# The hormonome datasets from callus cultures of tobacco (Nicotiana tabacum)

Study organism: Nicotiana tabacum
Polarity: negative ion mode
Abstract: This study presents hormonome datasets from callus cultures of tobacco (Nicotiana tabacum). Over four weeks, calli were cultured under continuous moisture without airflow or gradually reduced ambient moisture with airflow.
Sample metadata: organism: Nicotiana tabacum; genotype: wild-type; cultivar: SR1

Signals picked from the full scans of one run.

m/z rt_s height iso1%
209.013 974 1.4e3 -
209.020 974 1.1e3 -
214.063 975 1.2e3 -
214.003 976 1.6e3 -
209.056 976 1.4e3 -
209.013 979 1.1e3 -
209.013 984 1.1e3 -
209.020 986 1.1e3 -
214.088 986 2.1e3 -
214.051 986 7.0e2 -
214.063 987 1.4e3 -
209.155 988 3.4e3 -
208.985 988 1.7e3 -
214.145 989 1.4e4 -
209.021 990 9.0e2 -
208.985 992 1.3e3 -
214.088 993 1.2e3 -
209.013 994 1.3e3 -
214.150 997 1.4e3 -
214.051 997 8.1e2 -
209.057 998 1.8e3 -
209.013 999 1.2e3 -
209.020 999 1.0e3 -
214.080 1000 9.9e2 -
214.153 1000 2.4e3 -
214.036 1002 1.4e3 -
214.149 1002 1.1e3 -
209.020 1004 1.0e3 -
214.080 1004 8.3e2 -
214.063 1006 1.3e3 -
209.013 1006 1.2e3 -
209.101 1007 1.2e3 -
214.072 1007 1.3e3 -
208.984 1007 1.3e3 -
214.036 1009 9.5e2 -
208.985 1010 1.3e3 -
214.003 1011 1.6e3 -
209.021 1012 1.1e3 -
209.021 1015 1.1e3 -
209.155 1016 1.6e3 -
214.081 1017 1.2e3 -
214.063 1018 1.4e3 -
208.940 1018 2.6e3 -
214.072 1018 1.3e3 -
209.013 1019 1.4e3 -
208.985 1019 1.4e3 -
331.072 1023 2.7e3 -
333.099 1023 1.6e3 -
331.131 1024 3.9e3 -
333.208 1024 2.6e3 -
331.192 1025 2.7e3 -
333.120 1026 2.5e3 -
331.095 1026 1.4e3 -
333.229 1026 1.7e3 -
333.099 1028 2.4e3 -
331.188 1028 1.5e3 -
333.111 1031 1.7e3 -
333.183 1031 2.9e3 -
331.120 1033 6.1e3 -
333.120 1033 2.1e3 -
331.140 1034 9.5e3 -
331.046 1036 2.5e3 -
331.249 1036 1.7e4 -
333.182 1038 2.0e3 -
333.208 1038 1.7e3 -
333.147 1039 9.3e3 -
331.148 1040 9.1e3 -
333.099 1041 2.0e3 -
333.156 1042 6.4e3 -
333.229 1042 2.1e3 -
331.203 1043 9.9e3 -
331.131 1043 3.4e3 -
333.120 1044 2.4e3 -
333.031 1048 6.8e3 -
333.111 1049 1.9e3 -
333.229 1049 1.4e3 -
333.120 1050 3.0e3 -
331.240 1050 1.8e6 -
333.245 1051 1.4e4 -
333.208 1051 2.4e3 -
333.229 1054 1.2e3 -
331.192 1055 3.8e3 -
333.111 1057 2.4e3 -
333.120 1057 2.3e3 -
331.000 1058 1.3e4 -
333.099 1058 2.7e3 -
333.147 1058 2.0e3 -
333.208 1058 2.3e3 -
331.260 1060 3.5e3 -
333.245 1062 5.8e3 -
331.167 1062 4.0e3 -
333.111 1062 2.0e3 -
333.120 1063 3.0e3 -
333.182 1064 2.4e3 -
331.148 1065 8.1e3 -
333.208 1065 2.1e3 -
333.100 1065 1.6e3 -
331.192 1066 3.3e3 -
331.068 1067 9.2e2 -
333.111 1068 2.3e3 -
331.131 1068 2.2e3 -
331.192 1069 3.5e3 -
331.083 1069 1.4e3 -
331.177 1074 7.1e4 -
331.203 1075 3.2e4 -
331.249 1078 2.1e4 -
333.207 1078 4.2e3 -
333.168 1080 2.3e6 -
331.167 1080 3.7e3 -
330.982 1082 1.2e3 -
331.192 1082 2.3e3 -
331.095 1084 3.6e3 -
333.207 1087 2.3e3 -
333.099 1089 2.1e3 -
333.120 1091 2.7e3 -
331.050 1093 1.3e3 -
333.075 1094 3.2e3 -
333.182 1094 1.9e3 -
333.099 1094 1.3e3 -
333.229 1095 2.3e3 -
333.050 1095 1.9e3 -
333.208 1096 2.6e3 -
331.154 1096 2.7e4 -
331.177 1098 6.7e4 -
333.157 1099 5.1e3 -
331.203 1100 4.4e3 -
331.192 1103 2.4e3 -
331.192 1105 2.9e3 -
333.192 1107 6.9e4 -
333.147 1108 2.2e3 -
333.219 1109 1.5e3 -
331.131 1109 1.7e3 -
333.120 1109 2.8e3 -
322.203 1112 4.5e3 -
322.152 1112 2.0e3 -
328.222 1114 6.5e5 -
322.130 1115 1.6e3 -
328.149 1116 3.1e3 -
328.140 1116 1.8e3 -
328.177 1118 2.9e3 -
328.119 1127 3.8e3 -
328.196 1127 2.4e3 -
328.139 1129 5.0e3 -
328.223 1131 6.3e5 -
322.130 1134 1.4e3 -
322.187 1137 3.4e3 -
328.248 1138 1.2e3 -
322.203 1143 4.7e3 -
322.142 1143 2.8e3 -
328.149 1145 3.4e3 -
328.130 1148 2.1e3 -
322.094 1150 2.4e3 -
322.138 1151 6.5e3 -
322.166 1153 5.5e3 -
322.152 1153 1.3e3 -
328.090 1154 1.2e3 -
328.222 1157 4.3e5 -
328.139 1160 3.9e3 -
328.119 1162 3.1e3 -
328.177 1162 3.0e3 -
328.053 1163 1.3e3 -
322.094 1164 1.9e3 -
322.143 1167 5.7e3 -
322.175 1169 9.8e3 -
322.107 1170 2.9e3 -
328.223 1173 5.5e6 -
322.203 1173 5.3e5 -
328.149 1183 1.9e3 -
328.149 1187 2.1e3 -
328.167 1188 1.6e3 -
328.177 1188 2.2e3 -
328.249 1190 2.5e3 -
322.175 1190 8.5e3 -
322.143 1196 2.6e3 -
328.104 1197 1.6e3 -
322.211 1199 3.2e3 -
322.166 1199 3.0e3 -
322.187 1199 7.2e3 -
328.120 1201 1.9e3 -
322.136 1203 2.1e4 -
328.149 1204 3.3e3 -
328.156 1209 1.6e3 -
328.140 1209 7.0e3 -
328.213 1214 2.6e3 -
328.156 1215 1.4e3 -
328.119 1219 1.5e3 -
328.177 1221 1.7e3 -
322.212 1221 1.5e3 -
322.143 1223 2.8e3 -
322.212 1228 1.3e3 -
